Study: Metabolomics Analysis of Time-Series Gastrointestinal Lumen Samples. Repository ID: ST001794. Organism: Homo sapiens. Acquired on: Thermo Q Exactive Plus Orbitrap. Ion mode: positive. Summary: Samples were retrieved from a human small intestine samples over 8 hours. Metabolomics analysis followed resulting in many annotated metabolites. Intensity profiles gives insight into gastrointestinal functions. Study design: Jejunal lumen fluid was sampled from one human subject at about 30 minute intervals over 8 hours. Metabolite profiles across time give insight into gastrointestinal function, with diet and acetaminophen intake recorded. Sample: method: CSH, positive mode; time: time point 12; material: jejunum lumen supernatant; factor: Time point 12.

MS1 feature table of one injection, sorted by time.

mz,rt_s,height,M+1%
472.9040,220,2.0e5,-
294.9402,220,1.9e5,-
225.2101,220,1.6e5,-
200.1928,221,1.8e5,-
540.8917,221,1.6e5,-
352.8991,221,2.3e5,-
597.4150,221,1.5e5,-
135.1021,222,6.7e5,-
407.3511,222,5.6e5,27
430.4271,222,4.8e5,29
142.0044,222,3.1e5,-
224.2016,222,2.1e5,-
180.1027,222,1.3e5,-
781.5796,223,7.3e5,44
312.3273,223,7.0e5,29
624.4494,223,5.2e5,41
359.3282,224,1.6e5,-
772.5512,224,2.1e5,-
393.2915,225,7.9e5,-
236.1685,225,7.6e5,-
790.5625,225,4.7e5,47
489.3146,225,4.1e5,37
812.5450,225,3.2e5,-
198.1776,225,3.0e5,-
590.4353,225,2.9e5,-
576.4198,225,2.8e5,-
210.1107,225,2.6e5,-
534.3725,225,2.6e5,-
504.3619,225,2.3e5,-
241.1744,225,2.2e5,-
546.4093,225,1.9e5,-
258.0987,225,1.9e5,-
506.3411,225,1.9e5,-
396.3964,225,1.8e5,-
459.2023,225,1.8e5,-
441.3739,225,1.7e5,-
459.3039,225,1.7e5,-
294.2439,225,1.4e5,-
712.5537,225,1.4e5,-
518.3236,225,1.3e5,-
